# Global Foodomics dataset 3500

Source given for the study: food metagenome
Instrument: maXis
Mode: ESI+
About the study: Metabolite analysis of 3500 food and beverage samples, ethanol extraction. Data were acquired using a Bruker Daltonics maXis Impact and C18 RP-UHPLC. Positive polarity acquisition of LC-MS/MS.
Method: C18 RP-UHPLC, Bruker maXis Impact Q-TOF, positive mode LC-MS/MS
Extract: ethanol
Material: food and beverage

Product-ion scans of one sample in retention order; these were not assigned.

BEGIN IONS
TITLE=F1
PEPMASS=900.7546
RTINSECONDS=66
343.085 3
377.061 2
441.145 100
442.147 18
443.147 6
463.127 76
464.129 13
465.128 2
679.137 3
697.150 6
698.153 2
715.163 3
END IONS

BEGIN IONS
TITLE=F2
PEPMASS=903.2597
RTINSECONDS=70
143.032 2
343.085 3
441.143 20
442.147 5
463.127 100
464.130 26
465.127 8
679.136 3
697.156 3
END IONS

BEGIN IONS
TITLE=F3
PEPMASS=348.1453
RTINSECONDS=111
79.053 3
103.056 24
107.051 23
108.047 5
121.067 3
122.059 3
131.049 20
134.060 2
152.075 3
182.077 3
200.092 68
201.097 8
348.146 100
END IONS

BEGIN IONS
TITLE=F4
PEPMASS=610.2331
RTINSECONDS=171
107.050 100
108.053 8
127.040 3
145.051 8
163.060 5
185.043 16
203.050 5
243.020 4
319.071 3
347.095 42
363.059 6
381.074 7
391.140 8
407.101 6
409.085 2
451.091 6
453.135 10
509.145 3
END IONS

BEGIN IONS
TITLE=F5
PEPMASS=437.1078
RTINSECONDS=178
108.045 13
124.089 14
156.013 24
186.034 9
198.057 7
204.044 34
205.048 5
213.117 7
279.091 62
280.096 9
298.063 5
303.078 6
317.038 10
335.048 36
353.058 26
371.071 100
372.073 14
373.067 6
END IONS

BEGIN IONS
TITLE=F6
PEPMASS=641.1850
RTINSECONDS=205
83.052 4
93.034 5
95.049 4
111.045 25
119.051 8
121.028 5
139.040 48
140.044 5
145.065 4
147.045 100
148.049 13
157.050 7
165.055 4
213.092 14
237.039 3
237.090 10
283.103 6
303.086 5
END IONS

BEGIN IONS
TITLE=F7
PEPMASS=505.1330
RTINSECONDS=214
222.223 7
224.202 5
248.201 8
266.212 7
266.248 7
268.228 7
274.218 5
284.261 6
292.230 5
310.237 10
328.248 7
346.260 6
428.264 5
446.274 28
472.291 13
490.301 100
491.305 13
505.131 48
END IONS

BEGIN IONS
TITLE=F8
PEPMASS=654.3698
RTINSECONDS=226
270.247 8
330.263 9
354.263 9
396.273 9
456.294 31
457.300 8
474.308 22
492.317 36
493.319 8
516.313 28
517.318 15
618.349 81
619.355 25
620.356 11
636.359 74
637.356 19
638.360 7
654.367 100
END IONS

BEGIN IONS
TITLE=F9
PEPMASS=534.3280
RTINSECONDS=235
250.254 7
252.233 6
276.231 5
312.254 9
456.297 9
474.308 100
475.313 26
476.309 3
534.326 74
END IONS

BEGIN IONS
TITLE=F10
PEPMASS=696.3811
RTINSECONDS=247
474.305 6
475.309 5
534.316 8
618.349 13
636.353 13
637.365 6
660.357 28
661.359 14
678.368 64
679.374 26
680.363 6
696.381 100
END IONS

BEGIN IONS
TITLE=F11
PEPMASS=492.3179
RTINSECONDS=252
312.253 19
313.251 5
330.264 16
354.263 15
355.268 5
363.129 5
396.278 6
456.295 22
457.300 5
474.306 64
475.309 22
489.269 40
490.271 8
492.317 100
END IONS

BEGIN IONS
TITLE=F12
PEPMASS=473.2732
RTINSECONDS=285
146.062 3
252.234 4
294.248 3
459.330 5
473.272 100
END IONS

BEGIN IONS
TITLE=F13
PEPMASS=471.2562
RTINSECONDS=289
329.190 5
471.258 100
END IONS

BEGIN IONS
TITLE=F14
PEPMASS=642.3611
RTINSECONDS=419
122.060 7
140.072 14
152.072 14
188.092 39
189.097 7
206.102 16
220.038 14
276.066 5
294.075 15
339.290 100
340.297 29
341.301 5
540.306 9
541.316 8
558.324 46
559.320 8
588.328 6
589.336 6
END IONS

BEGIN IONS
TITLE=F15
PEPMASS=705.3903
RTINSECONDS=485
124.088 10
140.017 10
149.134 3
182.028 8
184.074 7
200.035 6
202.086 5
204.046 26
248.037 4
279.090 26
280.095 5
305.141 8
321.102 20
388.330 4
441.145 10
502.356 4
518.348 6
705.389 100
END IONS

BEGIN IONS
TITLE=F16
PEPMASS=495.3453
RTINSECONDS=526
435.317 3
436.324 3
495.345 100
END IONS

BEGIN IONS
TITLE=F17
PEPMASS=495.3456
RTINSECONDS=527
435.331 9
436.323 4
495.345 100
END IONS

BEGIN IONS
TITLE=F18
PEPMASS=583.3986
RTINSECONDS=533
558.030 30
580.407 58
581.395 27
583.400 100
END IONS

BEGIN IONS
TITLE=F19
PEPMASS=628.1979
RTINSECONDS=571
73.048 9
167.056 9
223.065 58
224.065 11
225.044 28
266.998 12
281.053 13
285.010 38
286.013 10
299.063 49
300.066 10
355.071 100
356.070 42
357.066 15
359.029 24
360.029 10
371.103 25
429.088 14
END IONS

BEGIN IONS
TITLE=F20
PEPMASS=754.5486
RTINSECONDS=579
184.074 36
599.432 2
754.544 100
END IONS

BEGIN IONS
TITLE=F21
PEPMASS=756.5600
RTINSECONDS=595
184.074 60
185.078 3
756.559 100
END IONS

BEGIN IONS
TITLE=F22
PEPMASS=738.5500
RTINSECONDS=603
184.074 1
306.281 2
484.332 1
599.499 1
735.492 1
736.547 1
738.549 100
END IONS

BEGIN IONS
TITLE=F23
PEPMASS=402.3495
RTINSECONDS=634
107.049 4
108.054 2
109.065 3
121.068 4
136.054 25
137.061 100
138.067 45
149.061 3
149.097 4
150.068 13
151.075 4
163.076 12
177.092 72
178.097 5
191.109 5
192.116 3
206.134 3
402.351 37
END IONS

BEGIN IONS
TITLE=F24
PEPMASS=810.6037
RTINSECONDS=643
807.557 2
810.606 100
END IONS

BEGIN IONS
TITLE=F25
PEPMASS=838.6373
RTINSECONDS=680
838.639 100
END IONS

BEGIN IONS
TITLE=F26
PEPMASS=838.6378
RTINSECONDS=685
838.638 100
END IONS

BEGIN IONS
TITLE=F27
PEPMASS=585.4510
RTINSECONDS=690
529.385 6
530.388 4
585.449 100
END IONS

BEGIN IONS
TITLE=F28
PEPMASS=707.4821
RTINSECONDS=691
148.999 5
325.209 7
581.464 4
639.496 100
640.497 50
641.501 13
END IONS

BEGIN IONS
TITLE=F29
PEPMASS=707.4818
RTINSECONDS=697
149.002 5
303.238 5
337.272 7
639.497 100
640.495 35
641.508 7
705.528 5
END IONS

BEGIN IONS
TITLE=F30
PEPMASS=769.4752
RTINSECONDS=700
170.979 5
325.212 13
326.212 2
467.253 10
468.262 4
489.235 16
490.233 3
767.459 2
769.475 100
END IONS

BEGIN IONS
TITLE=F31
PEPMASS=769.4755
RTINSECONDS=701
170.978 4
325.213 13
326.212 2
433.216 2
467.254 10
468.252 3
489.235 15
490.236 2
767.466 2
769.476 100
END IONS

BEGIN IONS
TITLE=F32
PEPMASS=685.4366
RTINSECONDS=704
685.436 100
END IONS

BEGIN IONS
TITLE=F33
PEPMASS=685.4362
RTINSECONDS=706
685.436 100
END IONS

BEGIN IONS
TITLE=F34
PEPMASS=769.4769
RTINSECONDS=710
101.073 1
170.980 2
325.215 13
326.219 1
433.211 1
467.255 9
468.253 1
489.237 11
490.235 2
769.475 100
END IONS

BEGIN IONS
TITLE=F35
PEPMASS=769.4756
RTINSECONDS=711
170.981 5
325.212 10
326.217 3
433.208 1
467.254 9
468.262 3
469.257 1
489.238 11
490.241 4
767.475 1
769.476 100
END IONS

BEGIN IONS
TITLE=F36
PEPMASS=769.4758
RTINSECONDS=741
170.980 4
325.212 13
326.214 3
467.255 9
468.261 2
489.236 11
490.242 4
769.475 100
END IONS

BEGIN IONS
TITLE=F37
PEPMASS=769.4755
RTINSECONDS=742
170.981 3
325.214 16
433.208 2
467.254 7
468.261 3
489.233 14
490.237 3
769.475 100
END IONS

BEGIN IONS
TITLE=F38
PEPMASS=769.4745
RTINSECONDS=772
170.981 4
325.211 12
326.218 2
467.254 11
468.261 3
489.238 11
490.239 3
769.474 100
END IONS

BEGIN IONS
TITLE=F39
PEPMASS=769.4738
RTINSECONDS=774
170.977 4
325.214 14
467.254 12
468.254 3
489.238 10
490.242 5
769.474 100
END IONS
